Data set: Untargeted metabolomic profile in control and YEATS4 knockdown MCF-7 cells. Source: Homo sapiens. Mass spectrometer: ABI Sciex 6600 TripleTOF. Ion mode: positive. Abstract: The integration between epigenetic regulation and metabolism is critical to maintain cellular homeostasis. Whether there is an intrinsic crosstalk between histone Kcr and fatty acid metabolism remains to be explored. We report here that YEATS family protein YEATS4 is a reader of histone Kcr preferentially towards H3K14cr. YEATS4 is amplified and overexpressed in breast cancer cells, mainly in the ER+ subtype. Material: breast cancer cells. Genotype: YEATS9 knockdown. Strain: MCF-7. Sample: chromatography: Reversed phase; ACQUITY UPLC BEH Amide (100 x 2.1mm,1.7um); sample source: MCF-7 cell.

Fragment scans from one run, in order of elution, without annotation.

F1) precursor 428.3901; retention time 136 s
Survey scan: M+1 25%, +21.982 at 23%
57.072 48
60.077 48
85.030 999
198.084 96
267.284 144
309.308 96
310.216 96
338.088 96
369.319 191
428.394 769

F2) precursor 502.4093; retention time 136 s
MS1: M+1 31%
60.081 126
67.058 84
79.055 51
81.073 67
85.032 287
93.072 51
95.090 51
136.070 51
428.394 67
502.406 999

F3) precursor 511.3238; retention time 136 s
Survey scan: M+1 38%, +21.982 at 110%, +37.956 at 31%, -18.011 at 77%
83.086 42
85.029 42
173.024 42
247.248 42
339.306 999
502.412 184

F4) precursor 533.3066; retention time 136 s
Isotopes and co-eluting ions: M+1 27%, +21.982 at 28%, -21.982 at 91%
95.088 37
109.102 37
143.017 37
176.997 56
195.008 999
269.051 37
339.298 513
361.293 37
441.244 37
533.309 340

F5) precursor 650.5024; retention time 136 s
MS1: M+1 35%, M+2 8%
184.079 999
650.510 232

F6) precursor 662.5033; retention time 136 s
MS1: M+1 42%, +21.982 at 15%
184.075 139
521.477 999
650.500 113

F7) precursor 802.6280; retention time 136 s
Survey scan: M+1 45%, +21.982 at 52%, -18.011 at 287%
184.075 526
395.713 71
520.461 71
521.481 983
619.493 71
658.406 71
661.557 71
701.507 71
784.618 594
802.627 999

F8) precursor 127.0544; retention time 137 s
42.033 333
43.018 285
55.029 333
56.051 333
81.047 999
82.030 666
85.054 333
105.008 333
109.080 333
110.025 666

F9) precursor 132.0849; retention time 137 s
41.042 400
42.032 200
43.055 400
44.051 599
62.930 999
69.074 400
77.041 799
86.098 599
104.051 400
117.064 400

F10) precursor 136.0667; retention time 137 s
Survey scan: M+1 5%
65.017 33
67.031 53
92.027 122
94.041 74
109.055 60
119.038 999
136.064 402

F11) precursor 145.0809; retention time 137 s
54.034 136
62.930 826
82.029 136
91.054 418
92.028 102
118.068 999
119.036 291
131.961 136
136.062 170
145.084 213

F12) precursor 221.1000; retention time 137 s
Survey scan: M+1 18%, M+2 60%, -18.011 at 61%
62.937 102
63.062 102
68.944 102
107.052 205
130.068 826
132.051 999
157.082 409
158.065 543
175.097 307
177.053 205

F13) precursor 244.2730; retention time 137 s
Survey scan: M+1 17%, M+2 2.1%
43.056 433
44.051 346
57.071 768
62.061 260
69.074 346
71.087 346
83.089 433
107.089 433
130.069 999
244.276 851

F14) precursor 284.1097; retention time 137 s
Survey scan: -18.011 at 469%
73.030 34
136.066 999
137.054 46
138.050 57
266.297 70

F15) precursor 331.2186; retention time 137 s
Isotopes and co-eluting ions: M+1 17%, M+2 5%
95.089 125
97.012 271
107.087 132
132.017 117
173.140 86
210.193 890
251.155 251
268.183 999
286.195 335
314.192 160

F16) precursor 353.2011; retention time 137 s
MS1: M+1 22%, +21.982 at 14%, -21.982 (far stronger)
98.990 159
133.092 159
137.044 159
210.197 623
251.160 317
268.188 563
275.223 999
285.219 159
286.193 317
314.187 397

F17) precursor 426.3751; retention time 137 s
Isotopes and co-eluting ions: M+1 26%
60.083 85
71.089 34
85.030 999
97.106 68
144.105 68
265.261 68
283.195 51
325.251 51
367.307 119
426.378 728

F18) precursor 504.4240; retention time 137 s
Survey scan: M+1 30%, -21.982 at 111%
60.081 116
67.056 77
79.057 116
81.068 116
85.029 236
95.085 77
107.087 77
121.105 77
428.385 194
504.424 999

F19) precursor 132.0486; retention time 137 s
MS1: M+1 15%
41.042 500
42.030 250
44.052 500
57.061 250
61.939 250
62.931 500
67.056 250
77.040 999
104.054 749
117.064 500

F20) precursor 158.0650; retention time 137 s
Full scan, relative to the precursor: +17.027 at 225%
54.985 38
62.026 38
77.039 171
84.082 38
98.982 38
102.051 38
103.055 348
128.053 76
130.068 999
143.076 76

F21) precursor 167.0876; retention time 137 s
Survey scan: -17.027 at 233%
42.034 223
67.055 421
80.050 135
81.047 386
94.068 999
108.048 102
121.080 205
122.064 828
149.074 249
150.059 447

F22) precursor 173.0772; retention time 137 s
55.055 96
81.044 96
91.057 159
118.068 999
128.050 96
145.081 236
146.071 127
150.059 127
171.062 127
173.079 96

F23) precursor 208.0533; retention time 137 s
41.040 152
45.036 152
56.051 573
57.035 152
58.996 152
61.011 999
76.025 305
178.126 305
192.146 573
193.152 850

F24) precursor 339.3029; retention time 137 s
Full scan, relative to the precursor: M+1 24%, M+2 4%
55.054 145
57.036 145
69.073 333
83.089 275
95.088 312
97.106 168
104.056 627
120.084 999
146.067 191
166.092 166

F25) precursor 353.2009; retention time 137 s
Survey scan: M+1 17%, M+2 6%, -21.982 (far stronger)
45.033 54
49.051 54
57.037 54
69.073 54
71.070 54
80.108 54
81.071 54
120.083 162
275.218 999
339.296 108

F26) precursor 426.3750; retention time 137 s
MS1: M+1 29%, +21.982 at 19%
60.083 146
83.087 48
85.029 999
144.107 36
181.166 36
265.266 36
283.205 48
297.219 36
367.310 67
426.369 894

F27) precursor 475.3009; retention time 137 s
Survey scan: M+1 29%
85.032 228
135.116 152
136.062 152
137.008 152
155.014 152
193.031 152
211.041 152
339.288 152
367.291 305
426.372 999

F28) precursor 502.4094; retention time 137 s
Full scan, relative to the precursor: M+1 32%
60.083 52
67.055 31
79.056 41
81.072 52
85.032 206
95.088 92
107.087 41
109.104 31
136.069 41
502.413 999

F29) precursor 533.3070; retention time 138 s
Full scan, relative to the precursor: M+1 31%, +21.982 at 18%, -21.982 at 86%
143.023 48
176.997 48
189.061 32
195.008 999
313.281 32
329.227 32
339.301 300
502.413 240
515.296 32

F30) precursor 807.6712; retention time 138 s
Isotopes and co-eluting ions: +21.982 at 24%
125.000 55
184.078 999
185.078 83
195.008 138
339.309 111
533.306 111
533.501 55
642.909 55
666.538 83
807.673 623

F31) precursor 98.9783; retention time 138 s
42.034 341
43.019 341
54.036 999
54.986 682
58.029 171
71.068 341
71.952 341
81.048 853
82.033 512
83.936 171

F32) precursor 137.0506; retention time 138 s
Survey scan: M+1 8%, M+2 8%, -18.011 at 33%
42.034 121
55.034 121
67.031 303
82.041 303
92.025 182
94.042 386
95.045 182
110.041 776
119.039 655
120.041 999

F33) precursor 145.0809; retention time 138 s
54.035 109
62.929 441
71.063 43
82.030 87
91.058 320
103.959 65
117.060 65
118.068 999
131.962 65
145.079 201

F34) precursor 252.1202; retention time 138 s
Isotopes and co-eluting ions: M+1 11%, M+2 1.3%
117.060 34
136.067 999

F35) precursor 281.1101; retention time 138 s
99.048 31
101.027 31
119.038 31
120.081 31
136.065 999
148.066 130
151.035 55
178.077 38
236.089 69

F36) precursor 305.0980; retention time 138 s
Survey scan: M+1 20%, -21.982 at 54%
83.063 52
86.040 52
86.884 52
92.913 52
93.064 52
96.033 52
117.124 52
136.069 157
148.066 105
159.034 999

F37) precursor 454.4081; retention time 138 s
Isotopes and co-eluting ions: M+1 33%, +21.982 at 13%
60.082 146
85.029 999
120.081 59
135.124 59
156.925 59
157.052 59
241.158 59
282.293 88
293.300 88
395.342 88

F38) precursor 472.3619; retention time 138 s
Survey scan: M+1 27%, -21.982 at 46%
67.060 78
81.072 78
85.030 310
93.073 195
95.088 117
105.070 78
107.086 78
119.088 117
454.398 269
472.361 999

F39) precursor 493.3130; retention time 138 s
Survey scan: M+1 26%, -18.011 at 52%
69.074 214
95.089 214
97.103 214
98.985 214
109.079 320
155.017 534
265.266 214
339.304 999
385.098 214
472.349 320

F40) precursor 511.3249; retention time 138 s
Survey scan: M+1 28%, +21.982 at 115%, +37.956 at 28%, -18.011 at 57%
69.073 43
95.085 43
98.985 43
111.121 43
155.009 43
173.033 86
247.058 43
247.253 65
265.250 43
339.304 999

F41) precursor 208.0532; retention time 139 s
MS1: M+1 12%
56.050 324
59.050 324
61.012 949
70.104 162
80.055 162
86.008 324
86.992 324
114.041 486
192.152 324
193.152 999

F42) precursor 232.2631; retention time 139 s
43.055 206
44.061 206
55.061 206
57.034 309
58.075 206
62.067 206
69.070 206
71.088 206
212.247 309
230.255 999

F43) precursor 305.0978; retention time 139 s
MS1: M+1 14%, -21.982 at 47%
87.044 67
91.057 67
93.077 67
113.060 67
122.855 67
139.079 67
159.031 999
164.062 67
165.079 67
173.051 67

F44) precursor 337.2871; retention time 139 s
57.039 250
67.060 500
69.074 250
81.071 500
95.085 500
121.104 500
154.093 999
159.034 749
182.088 999
276.701 500

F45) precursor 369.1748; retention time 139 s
71.087 500
81.050 500
83.083 500
88.042 500
118.089 999
150.002 500
151.038 500
163.049 500
182.092 500
205.109 500

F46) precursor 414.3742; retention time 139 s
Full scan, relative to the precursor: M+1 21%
60.083 136
67.053 45
69.056 45
71.086 45
85.030 999
136.067 91
279.116 91
355.316 136
379.667 91
414.371 655

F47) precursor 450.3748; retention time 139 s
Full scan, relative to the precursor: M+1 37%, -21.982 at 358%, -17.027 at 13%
60.078 135
69.070 67
72.962 67
85.029 519
95.089 202
123.119 135
355.287 135
397.264 135
414.377 270
450.371 999

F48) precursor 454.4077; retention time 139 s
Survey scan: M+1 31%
60.082 192
83.090 30
85.029 628
111.121 30
123.122 30
144.104 45
149.134 30
293.295 93
395.336 60
454.404 999

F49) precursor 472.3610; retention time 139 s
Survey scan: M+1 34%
60.084 92
79.056 92
81.071 184
85.030 321
93.076 92
119.088 138
144.105 138
147.119 138
454.401 440
472.355 999

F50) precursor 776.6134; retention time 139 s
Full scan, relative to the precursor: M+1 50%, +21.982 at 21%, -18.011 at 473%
184.081 532
186.083 25
472.370 50
504.355 25
549.515 25
599.516 25
740.551 37
758.600 134
776.604 999

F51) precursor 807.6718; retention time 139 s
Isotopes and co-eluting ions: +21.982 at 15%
184.079 999
185.084 44
666.552 58
758.588 58
776.612 344
807.668 399

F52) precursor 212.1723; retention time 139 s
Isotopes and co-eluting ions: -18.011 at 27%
62.933 500
81.087 500
84.083 999
89.059 500
92.050 500
109.011 500
111.051 500
113.108 999
116.972 500
119.065 999

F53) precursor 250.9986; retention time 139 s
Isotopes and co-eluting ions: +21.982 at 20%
57.034 64
59.051 255
65.905 64
69.070 64
70.887 64
110.076 128
196.970 319
223.166 128
223.979 999
233.162 128

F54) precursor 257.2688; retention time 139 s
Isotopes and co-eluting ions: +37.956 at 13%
41.039 112
57.033 112
58.065 112
62.072 112
70.015 112
83.889 112
89.074 335
125.074 223
230.259 223
257.272 999

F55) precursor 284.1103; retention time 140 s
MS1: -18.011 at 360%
136.065 999
137.049 79
138.055 101

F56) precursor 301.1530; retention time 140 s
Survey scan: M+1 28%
54.975 250
69.033 250
83.905 250
90.945 250
94.889 250
99.015 250
101.052 250
105.070 250
136.069 999
137.054 500

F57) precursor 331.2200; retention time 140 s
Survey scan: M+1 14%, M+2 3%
81.071 84
95.088 98
97.013 165
137.046 74
210.192 999
251.153 199
268.183 768
285.207 74
286.195 308
314.189 149

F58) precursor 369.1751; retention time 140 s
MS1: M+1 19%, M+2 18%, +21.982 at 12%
97.013 89
149.135 89
210.192 999
225.140 111
240.190 111
251.155 235
268.183 902
286.197 652
314.197 307
331.221 111

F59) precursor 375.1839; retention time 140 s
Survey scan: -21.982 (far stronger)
49.952 90
62.932 90
148.967 999
243.100 271
249.195 180
297.204 180
311.185 180
329.206 180
357.130 361
375.179 595

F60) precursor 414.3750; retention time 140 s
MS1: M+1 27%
60.086 68
71.092 45
85.030 999
225.268 45
253.258 45
267.096 45
293.194 45
355.295 199
414.377 451

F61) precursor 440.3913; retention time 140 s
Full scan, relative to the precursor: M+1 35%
50.000 48
60.086 48
72.959 48
85.029 999
208.876 96
297.292 96
311.254 96
381.318 96
414.383 96
440.388 525

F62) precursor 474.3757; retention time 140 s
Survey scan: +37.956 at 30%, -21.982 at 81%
60.079 194
81.071 291
83.119 97
85.029 558
95.088 194
136.065 194
164.875 194
361.122 291
440.391 194
474.370 999

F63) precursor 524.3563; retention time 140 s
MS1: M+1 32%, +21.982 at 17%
86.101 48
184.081 999
198.973 48
423.275 48
474.232 48
474.373 48
524.354 143

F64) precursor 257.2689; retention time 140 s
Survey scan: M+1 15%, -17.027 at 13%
43.055 153
57.070 153
72.049 305
89.074 153
95.053 153
99.036 153
107.000 153
109.112 153
130.972 153
257.272 999

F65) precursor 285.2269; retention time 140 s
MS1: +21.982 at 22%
91.056 400
109.101 400
110.078 599
120.047 400
136.067 999
137.064 999
138.050 400
208.190 400
210.192 400
222.199 599

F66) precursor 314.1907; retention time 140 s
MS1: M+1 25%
40.954 250
81.069 500
97.013 500
121.087 500
130.068 500
136.065 999
223.155 500
252.136 500
268.192 749
269.125 500

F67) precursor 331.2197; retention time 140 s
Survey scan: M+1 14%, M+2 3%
81.071 56
95.088 62
97.013 139
137.046 69
210.192 999
251.155 170
268.183 671
285.207 56
286.195 281
314.192 128

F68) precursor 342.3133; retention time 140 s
97.016 88
210.192 999
225.135 133
251.157 259
268.183 760
282.293 151
285.211 103
286.195 428
314.192 341
331.219 104

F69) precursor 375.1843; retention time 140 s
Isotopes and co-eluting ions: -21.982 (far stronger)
51.039 119
78.960 357
148.969 892
243.094 475
249.204 475
282.288 238
311.182 357
329.204 238
357.133 594
375.182 999

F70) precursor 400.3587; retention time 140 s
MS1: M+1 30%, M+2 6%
60.082 101
85.029 999
144.107 40
239.244 81
264.276 40
341.279 149
375.195 40
400.356 494

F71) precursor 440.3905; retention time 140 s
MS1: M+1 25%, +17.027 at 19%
60.082 137
71.048 69
85.032 999
95.084 69
132.082 69
325.251 137
369.319 274
381.326 137
428.388 563
440.391 758

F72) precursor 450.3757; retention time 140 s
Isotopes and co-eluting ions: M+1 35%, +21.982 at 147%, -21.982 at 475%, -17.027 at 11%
60.083 125
69.073 125
85.032 567
95.086 188
97.103 125
121.106 125
144.112 125
205.202 125
440.397 125
450.380 999

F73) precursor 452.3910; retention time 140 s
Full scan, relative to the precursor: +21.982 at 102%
55.965 74
85.032 369
86.098 369
120.083 999
123.120 148
146.069 148
155.073 148
279.175 222
450.360 222
452.393 988

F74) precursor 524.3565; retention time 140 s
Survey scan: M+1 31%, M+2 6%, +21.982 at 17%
86.099 37
184.079 999
286.121 37
335.275 55
452.387 92

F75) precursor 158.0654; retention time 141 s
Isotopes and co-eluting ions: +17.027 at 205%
46.031 49
77.041 135
98.978 74
103.057 329
115.060 49
128.051 74
130.071 999

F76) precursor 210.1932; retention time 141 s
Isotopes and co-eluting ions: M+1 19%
41.038 400
57.036 400
59.048 999
61.011 400
70.067 400
85.029 400
123.016 400
130.066 400
150.065 400
210.192 599

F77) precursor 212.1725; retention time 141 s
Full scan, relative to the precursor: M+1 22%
45.033 250
55.018 250
70.070 500
94.067 749
103.959 500
119.064 999
125.072 500
131.964 500
156.071 500
195.098 500

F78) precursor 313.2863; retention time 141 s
57.074 250
59.051 250
65.037 250
67.054 500
71.086 749
91.056 749
103.061 500
119.076 500
120.084 999
136.072 500

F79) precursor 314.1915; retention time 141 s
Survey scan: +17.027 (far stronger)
57.072 500
58.999 500
93.069 500
97.016 500
109.102 500
132.025 500
136.064 999
254.269 500
268.183 999
296.277 500

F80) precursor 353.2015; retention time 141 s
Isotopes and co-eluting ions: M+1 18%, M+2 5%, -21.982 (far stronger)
249.201 33
275.220 999

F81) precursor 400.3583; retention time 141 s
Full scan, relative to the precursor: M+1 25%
60.082 117
85.033 999
144.107 34
239.246 67
275.220 125
341.274 112
400.356 643

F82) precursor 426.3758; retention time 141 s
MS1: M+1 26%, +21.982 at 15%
60.082 138
85.030 999
144.107 75
367.299 80
426.375 822

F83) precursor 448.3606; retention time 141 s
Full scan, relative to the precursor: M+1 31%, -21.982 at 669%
60.082 162
81.073 121
85.032 529
93.073 162
95.088 121
107.086 121
144.105 121
269.236 121
428.394 633
448.363 999

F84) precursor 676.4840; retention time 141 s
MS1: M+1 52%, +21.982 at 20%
98.874 31
184.081 999
448.360 107
535.479 46
676.487 650

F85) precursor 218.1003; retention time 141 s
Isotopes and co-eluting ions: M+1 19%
118.071 121
130.071 35
145.082 999
146.067 47
147.061 215
157.089 47
173.079 35

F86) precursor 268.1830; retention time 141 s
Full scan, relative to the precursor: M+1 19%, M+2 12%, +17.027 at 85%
59.050 140
84.044 93
93.070 93
97.012 93
118.074 93
136.064 999
145.082 329
180.186 187
223.988 257
268.183 140

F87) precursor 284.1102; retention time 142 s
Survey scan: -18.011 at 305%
136.065 999
137.046 36
138.053 48
148.066 86

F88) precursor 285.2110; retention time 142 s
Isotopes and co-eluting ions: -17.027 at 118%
70.065 292
73.031 292
86.008 292
97.013 439
101.957 292
110.078 292
136.069 999
137.066 731
210.186 585
268.183 439

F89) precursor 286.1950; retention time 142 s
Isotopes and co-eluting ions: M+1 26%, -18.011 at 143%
65.043 666
70.063 666
87.025 666
95.088 666
102.005 666
110.072 666
164.041 999
211.192 666
244.098 666
268.178 666

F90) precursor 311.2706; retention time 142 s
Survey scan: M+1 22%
55.059 400
57.071 999
67.056 599
69.069 599
81.069 799
83.087 400
109.101 400
112.937 400
135.124 799
137.138 400

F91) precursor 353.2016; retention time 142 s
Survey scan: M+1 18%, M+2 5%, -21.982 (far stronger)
275.220 999
353.202 55

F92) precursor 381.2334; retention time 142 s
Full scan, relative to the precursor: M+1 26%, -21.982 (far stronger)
42.041 85
70.065 85
133.079 85
135.023 85
136.062 85
156.083 85
166.054 85
275.220 999
303.256 676
336.099 171

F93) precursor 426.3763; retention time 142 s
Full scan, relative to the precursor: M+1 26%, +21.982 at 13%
60.082 127
85.030 999
144.107 63
367.294 60
426.378 890

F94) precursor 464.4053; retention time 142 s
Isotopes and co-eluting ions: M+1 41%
60.082 75
85.029 341
86.096 75
125.005 75
184.079 125
241.154 50
343.018 75
367.296 75
426.372 999
464.404 835

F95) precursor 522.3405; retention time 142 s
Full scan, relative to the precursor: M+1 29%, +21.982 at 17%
60.082 49
184.081 999
381.315 49
464.404 99
522.344 74

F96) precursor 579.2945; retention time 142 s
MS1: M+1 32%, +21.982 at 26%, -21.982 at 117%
176.995 243
184.083 243
195.008 999
269.044 243
385.282 364
407.264 243
409.343 243
425.287 485
487.238 485
561.279 364

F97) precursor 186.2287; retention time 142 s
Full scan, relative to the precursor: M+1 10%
41.039 186
43.055 279
55.906 93
57.071 999
71.087 279
80.042 93
80.878 93
96.049 279
104.109 186
109.033 279

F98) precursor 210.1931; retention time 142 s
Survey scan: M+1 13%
41.039 195
56.047 195
59.050 999
61.010 195
67.053 98
70.069 195
88.074 293
106.090 195
123.017 195
150.062 195

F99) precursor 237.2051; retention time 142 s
42.966 30
57.069 120
80.053 60
84.046 30
107.065 60
108.045 295
125.074 999
137.067 60
181.134 60
237.203 60

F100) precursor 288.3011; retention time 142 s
43.054 56
54.020 28
57.069 56
58.066 28
71.090 56
102.094 56
120.107 139
125.076 56
214.256 56
288.298 999

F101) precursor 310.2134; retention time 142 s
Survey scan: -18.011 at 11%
57.074 399
71.052 399
101.062 600
127.080 600
136.079 399
152.076 600
180.076 600
198.080 600
254.151 999
264.209 600

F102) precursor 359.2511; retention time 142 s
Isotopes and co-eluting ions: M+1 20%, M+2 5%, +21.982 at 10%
86.100 67
97.015 111
238.225 999
253.175 111
262.219 89
269.116 89
279.182 253
296.214 648
314.234 256
342.217 187

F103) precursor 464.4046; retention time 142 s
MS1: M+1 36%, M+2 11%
60.082 55
86.098 110
125.005 82
184.079 137
186.225 55
238.234 82
279.186 55
296.221 55
341.030 82
464.401 999

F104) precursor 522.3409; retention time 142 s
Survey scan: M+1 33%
86.099 55
125.005 82
137.001 55
184.076 999
295.216 55
464.404 136
522.344 82

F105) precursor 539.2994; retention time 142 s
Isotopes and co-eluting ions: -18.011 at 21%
86.101 230
145.104 230
155.016 680
184.081 383
185.139 230
229.051 306
293.239 503
311.249 999
367.331 826
385.288 594

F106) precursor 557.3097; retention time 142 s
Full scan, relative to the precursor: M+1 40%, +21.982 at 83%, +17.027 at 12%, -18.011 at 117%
122.076 176
129.060 176
155.014 294
159.119 235
173.025 294
197.129 176
247.067 235
293.232 294
311.242 367
385.293 999

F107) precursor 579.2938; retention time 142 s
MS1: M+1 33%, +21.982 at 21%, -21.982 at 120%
176.997 98
184.079 59
195.006 79
373.235 39
385.291 59
390.328 39
425.275 59
487.253 39
561.266 59
579.294 999

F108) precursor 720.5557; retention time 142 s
86.098 49
184.079 999
185.078 73
496.363 49
579.294 195
579.531 49
590.691 49
702.535 364
720.555 696

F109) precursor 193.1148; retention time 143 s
42.033 69
59.053 69
80.053 69
81.049 433
107.067 208
122.073 999
134.074 139
148.094 139
149.091 139
175.109 278

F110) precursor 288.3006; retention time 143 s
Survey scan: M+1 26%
43.055 51
58.067 76
81.046 51
84.083 102
102.093 76
118.094 51
120.107 225
122.071 51
214.262 127
288.300 999

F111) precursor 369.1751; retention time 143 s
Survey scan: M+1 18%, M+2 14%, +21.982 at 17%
65.002 77
72.047 77
77.953 77
83.055 77
100.075 776
279.189 230
288.305 384
291.195 153
310.280 999
323.173 153

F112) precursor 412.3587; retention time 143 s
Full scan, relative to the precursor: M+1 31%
40.027 54
44.050 54
60.081 54
85.029 999
251.242 161
269.261 107
279.184 107
310.290 107
353.284 161
412.359 307

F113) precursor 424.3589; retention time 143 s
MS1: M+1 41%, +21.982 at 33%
60.085 190
69.078 190
83.092 95
85.030 999
89.062 95
95.089 95
97.100 190
111.051 95
133.090 95
135.121 190

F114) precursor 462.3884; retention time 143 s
60.084 105
66.995 53
86.103 158
125.005 263
184.077 308
341.038 263
359.919 105
424.363 105
429.104 158
462.386 999

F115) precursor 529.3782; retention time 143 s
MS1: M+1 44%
81.049 34
121.104 34
122.076 999
246.738 34
334.295 34
341.035 51
408.303 176
429.107 34
462.398 51

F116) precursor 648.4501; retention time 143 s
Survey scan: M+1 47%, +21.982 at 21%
122.073 56
184.081 999
408.305 56
472.400 37
648.444 745

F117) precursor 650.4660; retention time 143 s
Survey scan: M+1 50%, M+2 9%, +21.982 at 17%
184.077 999
648.444 56
650.460 460

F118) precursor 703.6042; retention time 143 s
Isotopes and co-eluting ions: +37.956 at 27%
86.099 62
184.076 999
437.273 41
650.464 261
